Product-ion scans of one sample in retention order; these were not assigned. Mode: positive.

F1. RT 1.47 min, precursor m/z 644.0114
strong (>30%): 325.2041 339.1845 341.1990
medium (5-30%): 326.2058 327.1488 327.2184 340.1891 341.1590 342.2007 343.2163 602.0272 622.0209 644.0101
weak (<5%): 345.2297

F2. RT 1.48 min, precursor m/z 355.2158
strong (>30%): 355.2158
medium (5-30%): 337.1680 339.1785
weak (<5%): 81.0410 105.0441 119.0595 153.0705 161.0744 173.1123 195.1010 197.1109 256.1287 338.1704 353.1713

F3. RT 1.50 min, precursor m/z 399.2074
strong (>30%): 399.2073
medium (5-30%): 339.1839
weak (<5%): 115.9338 135.0605 159.0969 180.0779 203.1242 228.9191 293.0769 311.1838 340.1885 341.1952 358.1999 383.1746

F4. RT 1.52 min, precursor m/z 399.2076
strong (>30%): 399.2076
medium (5-30%): 339.1835
weak (<5%): 115.9345 133.9468 340.1888 341.1875

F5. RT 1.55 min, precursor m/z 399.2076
strong (>30%): 399.2071
medium (5-30%): 339.1838
weak (<5%): 115.9343 340.1866 341.1888

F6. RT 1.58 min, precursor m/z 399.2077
strong (>30%): 399.2076
medium (5-30%): 339.1836
weak (<5%): 115.9338 340.1858 341.1709

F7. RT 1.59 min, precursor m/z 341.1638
strong (>30%): 341.1618
medium (5-30%): 133.0776 145.0794 157.0778 285.2104 313.1644 339.1848
weak (<5%): 135.0928 143.0634 173.1117 187.1286 223.0723 245.9177 298.1794

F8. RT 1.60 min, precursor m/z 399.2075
strong (>30%): 399.2078
medium (5-30%): 339.1838
weak (<5%): 115.9344 119.0627 131.0631 133.9460 159.0965 215.1227 315.1433 340.1882 341.1611 357.1989 373.9518

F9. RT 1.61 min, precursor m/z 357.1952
strong (>30%): 357.1959
medium (5-30%): 337.1699 339.1845 340.1870 355.1791 355.2154
weak (<5%): 129.0477 143.0637 147.0946 155.0624 197.1176 201.1039 277.1084 281.1740

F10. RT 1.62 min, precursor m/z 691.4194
strong (>30%): 357.1953
medium (5-30%): 355.1795 356.1832 358.1989
weak (<5%): 337.1668 339.1846 359.2009 371.1740

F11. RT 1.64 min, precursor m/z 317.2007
strong (>30%): 105.0437 107.0586 119.0606 131.0624 133.0777 143.0622 145.0790 149.0746 157.0795 159.0956 161.0758 169.0805 171.0975 197.1146

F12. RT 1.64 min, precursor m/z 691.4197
strong (>30%): 355.1789 357.1953
medium (5-30%): 356.1823 358.1985
weak (<5%): 337.1674 339.1840 340.1903 356.2183 359.2008 371.1766 373.1895

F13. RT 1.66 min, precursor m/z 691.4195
strong (>30%): 355.1797 357.1955
medium (5-30%): 356.1823 356.2191 358.1982 359.2067
weak (<5%): 337.1674 339.1848 341.1989 361.2263 371.1744 373.1893 387.1722 387.2053

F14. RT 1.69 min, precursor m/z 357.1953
strong (>30%): 339.1833 355.1788 355.2130 357.1957
medium (5-30%): 131.0614 337.1679 340.1873
weak (<5%): 93.0433 95.0566 105.0424 151.0552 154.0535 159.0983 183.0986

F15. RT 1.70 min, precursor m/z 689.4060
strong (>30%): 355.1797 355.2157 357.1955
medium (5-30%): 339.1823 340.1846 341.2002 356.1819 356.2174 358.1996 359.2057 371.1770 373.1913
weak (<5%): 353.1641 387.1715

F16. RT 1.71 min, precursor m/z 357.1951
strong (>30%): 339.1836 355.2162 357.1953
medium (5-30%): 197.1130 340.1866 355.1805
weak (<5%): 107.0584 133.0790 143.0647 144.0691 157.0776 169.0810 337.1748 341.1901

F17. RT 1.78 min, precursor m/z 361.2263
strong (>30%): 361.2274
medium (5-30%): 91.0232 105.0453 133.0782 145.0432 145.0777 173.1135 177.1081 183.0960 197.1155 199.0956 331.1808 342.1720 359.2112

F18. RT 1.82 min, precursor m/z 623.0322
strong (>30%): 477.9862 540.0039 623.0319
medium (5-30%): 289.9323 331.9448 351.9508 393.9635 413.9712 415.9661 455.9832 457.9773 475.9904 541.0073 558.0145

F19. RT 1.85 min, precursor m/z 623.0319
strong (>30%): 477.9848 540.0045 623.0316
medium (5-30%): 289.9314 331.9443 351.9500 393.9639 413.9703 415.9669 455.9828 457.9799 475.9889 541.0077 558.0155

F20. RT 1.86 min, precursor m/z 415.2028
strong (>30%): 395.2116 415.2040
medium (5-30%): 335.1541 337.1722 355.1827 357.1935 369.2316 377.1991 385.1875 396.2087 397.1988 398.1975 413.1887 413.2240

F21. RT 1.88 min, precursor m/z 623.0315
strong (>30%): 540.0038 623.0320
medium (5-30%): 289.9313 331.9444 351.9507 393.9638 413.9704 415.9663 455.9818 457.9800 475.9904 477.9859 541.0079 558.0140

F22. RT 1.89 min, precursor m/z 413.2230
strong (>30%): 355.1801 395.2131 396.2145 413.2200
medium (5-30%): 159.0971 335.1480 337.1696 351.2194 353.1671 355.2161
weak (<5%): 250.9230 259.1244 354.1683 397.2071

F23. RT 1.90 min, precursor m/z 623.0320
strong (>30%): 540.0037 623.0319
medium (5-30%): 289.9329 331.9445 351.9514 393.9638 413.9706 415.9665 455.9825 457.9784 475.9901 477.9865 541.0074 558.0151

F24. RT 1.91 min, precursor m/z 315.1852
strong (>30%): 105.0436 119.0612 131.0617 133.0780 143.0627 145.0796 147.0938 157.0802 159.0958 169.0815 171.0970 181.0829 183.0974 209.1155

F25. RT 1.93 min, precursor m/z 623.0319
strong (>30%): 477.9849 540.0039 558.0146 623.0315
medium (5-30%): 289.9318 331.9441 351.9513 393.9636 413.9719 415.9664 455.9831 457.9774 475.9901 541.0058

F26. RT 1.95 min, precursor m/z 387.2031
strong (>30%): 387.2065
medium (5-30%): 177.0683 273.1006 325.2017 341.1701 359.1808 371.1779 385.1964
weak (<5%): 123.0571 131.0636 195.0747 264.9193 329.1318 339.1873

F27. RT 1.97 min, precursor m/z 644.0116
strong (>30%): 325.2057 327.2191 339.1846 341.1980 644.0104
medium (5-30%): 326.2078 328.2255 340.1903 342.2009 343.2129 355.1831 357.1994 602.0233 639.9698

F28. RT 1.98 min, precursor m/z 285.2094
strong (>30%): 105.0426 107.0581 119.0595 131.0617 133.0772 143.0633 145.0783 147.0947 157.0801 159.0964 171.0974 185.1123 211.1301 227.1629

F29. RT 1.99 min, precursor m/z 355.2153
strong (>30%): 355.2142
medium (5-30%): 337.1647 339.1814 353.1605
weak (<5%): 134.0793 143.0659 145.0731 157.0845 158.0510 159.0994 172.0890 181.0825 289.1284

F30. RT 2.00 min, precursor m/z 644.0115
strong (>30%): 325.2027 326.2058 327.2185 339.1833 341.1981 644.0132
medium (5-30%): 323.1899 328.2207 340.1954 342.1995 343.2041 401.2203 582.0223 602.0125

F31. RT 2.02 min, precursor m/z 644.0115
strong (>30%): 325.2030 326.2087 327.2217 339.1827 341.1970 644.0146
medium (5-30%): 328.2295 340.1855 342.2052 343.1808 343.2162 602.0240 622.0291
weak (<5%): 323.1880

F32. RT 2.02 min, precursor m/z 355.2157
strong (>30%): 355.2156
medium (5-30%): 337.1681 339.1805 353.1640
weak (<5%): 98.9482 119.0607 135.0532 155.0579 157.0817 206.8744 211.1295 213.1180 221.0135 287.9942

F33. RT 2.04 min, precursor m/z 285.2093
strong (>30%): 105.0438 119.0598 121.0767 131.0618 133.0786 143.0625 145.0782 157.0797 159.0951 169.0800 171.0966 185.1141 199.1283 227.1629

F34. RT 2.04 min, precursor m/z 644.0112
strong (>30%): 325.2039 326.2075 327.2198 339.1848 341.1987 644.0106
medium (5-30%): 328.1934 339.1427 340.1831 342.2007 343.1797 343.2194 357.2106 602.0291

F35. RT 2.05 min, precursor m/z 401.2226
strong (>30%): 401.2225
medium (5-30%): 341.2001 399.2065
weak (<5%): 115.9343 133.9453 211.1325 227.0314 298.8812 339.1846 340.1874 342.2026 345.1566 359.1860 385.1926

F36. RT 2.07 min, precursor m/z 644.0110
strong (>30%): 325.2041 327.2176 341.2001
medium (5-30%): 323.1894 326.2075 328.2188 339.1799 341.1663 342.1992 343.1785 343.2120 373.1899 602.0261 644.0085

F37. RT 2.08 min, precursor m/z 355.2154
strong (>30%): 355.2151
medium (5-30%): 119.0585 197.1152 339.1824 353.1675
weak (<5%): 90.9498 107.0589 166.0568 171.0968 187.0889 295.1682 337.1674

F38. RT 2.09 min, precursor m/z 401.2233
strong (>30%): 399.2076 401.2220
medium (5-30%): 339.1831 341.1989 342.2046
weak (<5%): 74.9037 115.9344 133.9453 159.0965 187.0269 257.1051 340.1856 369.1580 385.2003

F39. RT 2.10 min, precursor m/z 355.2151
strong (>30%): 355.2146
medium (5-30%): 327.1854 339.1837 353.1936
weak (<5%): 109.0722 145.0797 147.0933 149.0781 157.0814 169.0797 185.1143 293.1657 311.1863 353.1559

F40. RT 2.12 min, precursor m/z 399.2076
strong (>30%): 399.2074
medium (5-30%): 339.1832
weak (<5%): 107.0589 115.9333 159.0956 340.1882 341.1949

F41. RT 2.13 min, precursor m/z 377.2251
strong (>30%): 119.0605 131.0614 145.0784 155.0632 157.0799 159.0968 171.0964 182.0902 197.1149 215.1266 281.1759
medium (5-30%): 107.0588 173.1118 175.0927

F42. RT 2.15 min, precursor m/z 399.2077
strong (>30%): 399.2072
medium (5-30%): 339.1840
weak (<5%): 145.0802 340.1898 341.1974

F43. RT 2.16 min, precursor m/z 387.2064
strong (>30%): 387.2057
medium (5-30%): 325.2054 337.1736 339.1849 341.1673 355.1773 359.1812 385.1936
weak (<5%): 119.0608 145.0779 326.2063 329.1708 357.1590 369.1891

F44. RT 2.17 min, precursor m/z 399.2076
strong (>30%): 399.2074
medium (5-30%): 339.1846
weak (<5%): 115.9356 119.0608 159.0985 340.1880 341.1987 357.1959

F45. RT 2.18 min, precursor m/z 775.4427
strong (>30%): 399.2073
medium (5-30%): 400.2108 401.2210
weak (<5%): 339.1830 402.2267

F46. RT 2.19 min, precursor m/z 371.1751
strong (>30%): 198.0835 296.1268
medium (5-30%): 119.0613 146.0457 159.0572 189.0859 247.9190 297.1303 313.1301 339.1487 355.1778 355.9434 369.1956 371.1737

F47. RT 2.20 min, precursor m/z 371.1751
strong (>30%): 198.0846 296.1261
medium (5-30%): 297.1292 339.1457 369.1936 371.1750
weak (<5%): 91.0249 121.0025 180.0826 230.0788 269.9247 295.1169 313.1347 355.1768

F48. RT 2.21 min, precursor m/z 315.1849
strong (>30%): 105.0436 119.0608 131.0623 133.0768 143.0634 145.0786 147.0939 157.0795 159.0960 163.0916 169.0814 171.0970 183.0977 209.1159

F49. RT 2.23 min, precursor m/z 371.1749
strong (>30%): 198.0840 296.1262
medium (5-30%): 146.0465 230.0735 247.9216 297.1318 369.1971 371.1755
weak (<5%): 171.1006 211.0938 271.9122 337.1697 355.1789 355.9489

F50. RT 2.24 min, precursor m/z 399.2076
strong (>30%): 399.2072
medium (5-30%): 115.9346 133.9470 339.1817 340.1856 341.1994 367.1441 368.1414
weak (<5%): 130.9772 161.1100 281.1402 337.1691 357.1916 397.1904

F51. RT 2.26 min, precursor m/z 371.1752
strong (>30%): 198.0837 296.1267 371.1739
medium (5-30%): 159.0964 171.0965 257.1038 297.1265 325.1827 331.9453 353.1646 355.1815 355.9483 369.1594 369.1891

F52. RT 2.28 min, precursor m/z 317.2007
strong (>30%): 105.0431 107.0583 119.0597 121.0765 131.0616 133.0775 143.0638 145.0797 147.0944 157.0802 159.0965 161.0741 171.0972 183.0982

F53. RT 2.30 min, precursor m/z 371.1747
strong (>30%): 355.1795 371.1771
medium (5-30%): 141.0014 157.0815 197.1139 247.9185 296.1292 297.9765 331.9463 333.9287 341.1663 351.9612 353.9499 357.1962

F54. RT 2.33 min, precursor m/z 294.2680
strong (>30%): 294.2686
medium (5-30%): 81.0402 95.0563 105.0421 113.0693 119.0625 121.0772 133.0771 158.9070 161.1098 173.0777 177.0789 197.0336 217.1781

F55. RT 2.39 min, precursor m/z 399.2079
strong (>30%): 399.2075
medium (5-30%): 339.1840 340.1854
weak (<5%): 105.0455 115.9357 121.0790 125.9710 133.9468 145.0771 207.0178 213.1139 331.9468 341.1954 357.1930

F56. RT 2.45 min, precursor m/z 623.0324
strong (>30%): 477.9851 540.0038 623.0314
medium (5-30%): 289.9315 331.9437 351.9521 393.9631 413.9708 415.9665 455.9826 457.9779 475.9896 541.0081 558.0150

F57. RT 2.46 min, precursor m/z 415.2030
strong (>30%): 355.1786 415.2032
medium (5-30%): 337.1683 353.1682 356.1821 357.1960 358.1991 395.2101 397.1950 413.1841
weak (<5%): 145.0802 157.0804 323.1518 341.1655

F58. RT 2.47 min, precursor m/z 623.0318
strong (>30%): 540.0036 623.0314
medium (5-30%): 289.9320 331.9434 351.9515 393.9633 413.9712 415.9666 455.9817 457.9790 475.9903 477.9855 541.0079 558.0150

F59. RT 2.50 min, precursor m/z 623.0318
strong (>30%): 540.0043 623.0323
medium (5-30%): 289.9326 331.9440 351.9509 393.9638 413.9704 415.9673 455.9829 457.9800 475.9900 477.9857 541.0060 558.0142

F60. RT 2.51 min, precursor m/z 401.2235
strong (>30%): 401.2230
medium (5-30%): 341.1986
weak (<5%): 72.9072 115.9360 131.0631 133.9465 191.0862 313.1702 339.1832 342.2044 371.1838 383.1760 399.1748 399.2068

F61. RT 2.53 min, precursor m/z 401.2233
strong (>30%): 401.2228
medium (5-30%): 341.1992 399.2077
weak (<5%): 115.9347 145.0804 329.1255 339.1452 339.1833 342.2014 357.1646 358.2024 359.1870 373.9482 385.1887

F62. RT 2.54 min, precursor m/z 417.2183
strong (>30%): 321.1740 339.1836 357.1936 415.2016 417.2182
medium (5-30%): 131.0626 169.0829 337.1656 340.1873 355.1784 358.2030 359.2126 381.1991 399.2042

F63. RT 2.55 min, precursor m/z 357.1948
strong (>30%): 339.1833 355.1778 355.2166 357.1953
medium (5-30%): 119.0640 131.0621 133.0775 156.0713 183.0993 209.1192 299.1855 337.1654 340.1881 341.2038

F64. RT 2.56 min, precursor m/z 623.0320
strong (>30%): 477.9861 540.0038 623.0320
medium (5-30%): 289.9314 331.9441 351.9516 393.9645 413.9706 415.9669 455.9822 475.9897 541.0067 558.0148
weak (<5%): 457.9815

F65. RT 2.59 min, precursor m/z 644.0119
strong (>30%): 325.2027 327.2198
medium (5-30%): 326.2061 327.1864 328.2219 339.1810 340.1879 341.1998 343.2094 355.1776 359.1821 387.1747 602.0270 644.0099

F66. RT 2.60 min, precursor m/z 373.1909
strong (>30%): 371.1730 373.1895
medium (5-30%): 119.0612 131.0621 133.0775 135.0592 157.0843 159.0963 173.0745 207.0975 285.1707 355.1818 357.1961 371.2119

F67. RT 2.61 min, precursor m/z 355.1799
strong (>30%): 339.1819 355.1814
medium (5-30%): 157.0791 337.1685 340.1872 353.1635
weak (<5%): 161.0764 171.0976 179.0861 188.9033 206.1710 283.1128 321.1703 341.1867

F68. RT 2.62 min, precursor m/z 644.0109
strong (>30%): 325.2051 327.2213 339.1870 341.2002 343.2099
medium (5-30%): 213.1469 326.2055 329.1238 343.1796 345.2326 355.1814 602.0311 622.0386 644.0170

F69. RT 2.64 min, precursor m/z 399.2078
strong (>30%): 339.1835 399.2073
weak (<5%): 115.9338 130.9816 133.9460 145.0808 154.0573 197.1168 321.1733 340.1891 341.1940 343.1804 357.1925 381.1936

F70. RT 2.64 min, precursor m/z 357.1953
strong (>30%): 339.1829 355.1767 355.2143 357.1945
medium (5-30%): 105.0436 171.0978 197.1147 227.0869 321.1735 340.1908 341.1986
weak (<5%): 169.0768 211.1338 337.1651

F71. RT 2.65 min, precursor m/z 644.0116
strong (>30%): 325.2037
medium (5-30%): 326.2057 327.2213 339.1843 341.2013 343.1857 343.2133 345.2279 355.2220 357.1993 359.1773 387.1816 602.0121 644.0065

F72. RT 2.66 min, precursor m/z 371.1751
strong (>30%): 313.1307 371.1739
medium (5-30%): 133.0775 157.0800 287.1140 296.1273 314.1318 325.1373 327.1892 353.1656 369.1950
weak (<5%): 354.1673 355.1739 369.1645

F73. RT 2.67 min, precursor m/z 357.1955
strong (>30%): 355.1814 355.2141 357.1947
medium (5-30%): 129.0449 133.0771 145.0790 147.0965 183.0963 197.1136 198.1182 209.1187 339.1820 340.1873 342.2188

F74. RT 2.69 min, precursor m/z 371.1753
strong (>30%): 371.1751
medium (5-30%): 58.9295 100.9405 149.0742 159.0566 205.0645 296.1205 313.1303 325.1352 339.1499 341.1594 353.1657 355.1789 369.1983

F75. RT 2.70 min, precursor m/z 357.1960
strong (>30%): 339.1835 355.1813 355.2141 357.1945
medium (5-30%): 131.0621 159.0981 197.1149 321.1723 337.1685 340.1856 341.2037
weak (<5%): 107.0581 145.0751 209.1139

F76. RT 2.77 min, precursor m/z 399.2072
strong (>30%): 399.2074
medium (5-30%): 339.1839 341.2003
weak (<5%): 91.0262 115.9350 121.0791 159.0943 161.0738 197.1155 199.0898 243.1189 303.1459 340.1880 355.1758

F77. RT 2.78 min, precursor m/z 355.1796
strong (>30%): 355.1801
medium (5-30%): 164.0150 337.1670 338.1713 339.1849
weak (<5%): 119.0630 123.0574 131.0631 143.0622 146.0832 159.0577 159.0924 195.0965 223.1319

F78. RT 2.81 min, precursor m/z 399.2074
strong (>30%): 399.2076
medium (5-30%): 105.0422 115.9361 135.0565 303.1411 339.1831 341.1987 357.1921
weak (<5%): 93.0411 121.0387 133.9487 143.0585 145.0789 339.1516

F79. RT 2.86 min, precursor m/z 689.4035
strong (>30%): 355.1796 357.1952
medium (5-30%): 337.1679 356.1833 358.1985
weak (<5%): 338.1686 339.1815 359.2058 373.1910

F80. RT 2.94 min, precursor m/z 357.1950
strong (>30%): 339.1824 355.1801 355.2157 357.1951
medium (5-30%): 93.0404 129.0462 145.0793 155.0623 157.0802 195.0997 197.1147 253.1841 337.1643 340.1900

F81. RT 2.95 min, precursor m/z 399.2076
strong (>30%): 399.2072
medium (5-30%): 339.1838
weak (<5%): 93.0428 109.0393 115.9332 133.9454 149.0704 159.0995 161.0770 209.1158 340.1893 341.1995 357.1976 397.1955

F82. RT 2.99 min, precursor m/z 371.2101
strong (>30%): 371.2110
medium (5-30%): 339.1834 353.1611 355.1801
weak (<5%): 119.0619 145.0802 157.0802 247.9148 259.1178 327.1431 327.1833 340.1896 354.1660 369.1880

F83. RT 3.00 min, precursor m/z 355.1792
strong (>30%): 339.1818 355.1794
medium (5-30%): 95.0561 171.0980 195.1000 279.1619 353.1645
weak (<5%): 93.0418 145.0784 147.0601 147.0942 159.0577 203.0839 211.1279

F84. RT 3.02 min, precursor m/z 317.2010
strong (>30%): 105.0433 107.0585 119.0610 131.0620 133.0775 143.0628 145.0786 147.0953 155.0647 157.0793 159.0954 171.0964 183.0979 197.1142

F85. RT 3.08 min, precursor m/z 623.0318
strong (>30%): 540.0043 623.0320
medium (5-30%): 331.9457 351.9505 393.9639 413.9702 415.9671 455.9832 457.9785 475.9894 477.9851 541.0067 558.0143
weak (<5%): 289.9317

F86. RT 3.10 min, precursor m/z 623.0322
strong (>30%): 477.9854 540.0044 623.0320
medium (5-30%): 289.9326 331.9436 351.9514 393.9642 413.9717 415.9666 455.9825 457.9791 475.9905 541.0069 558.0146

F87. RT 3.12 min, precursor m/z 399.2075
strong (>30%): 399.2071
medium (5-30%): 339.1821 397.1918
weak (<5%): 115.9340 121.0758 131.0625 157.0812 169.0824 195.0986 340.1865 341.1989 355.1758 357.1979 359.1721

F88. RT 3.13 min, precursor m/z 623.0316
strong (>30%): 540.0038 623.0316
medium (5-30%): 331.9451 351.9510 393.9632 413.9702 415.9665 455.9830 475.9893 477.9854 541.0058 558.0156
weak (<5%): 289.9316 457.9820

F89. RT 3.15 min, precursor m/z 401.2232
strong (>30%): 401.2229
medium (5-30%): 341.2000 399.2071
weak (<5%): 105.0426 145.0800 157.0825 159.0932 171.0983 243.1221 303.1461 313.2041 339.1837 340.1848 342.2032

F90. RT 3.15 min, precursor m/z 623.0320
strong (>30%): 477.9859 540.0042 623.0325
medium (5-30%): 331.9447 351.9508 393.9646 413.9709 415.9658 455.9836 475.9896 541.0060 558.0162
weak (<5%): 289.9311 290.9172

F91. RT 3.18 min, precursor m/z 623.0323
strong (>30%): 540.0040 623.0322
medium (5-30%): 331.9446 393.9641 413.9714 415.9670 455.9822 475.9887 477.9858 541.0068 558.0143
weak (<5%): 351.9519 457.9789

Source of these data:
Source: Sarcophyton glaucum
Acquired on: maXis
Extract: dichloromethane-methanol (1:1)
Strain: S. glaucum clade F
Material: soft coral crude extract
Method: C18 reverse phase, ESI positive, maXis
Setting: Peleliu
Latitude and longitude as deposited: 6.98 N, 134.22 E
Data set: Sarcophyton coral samples from Palau
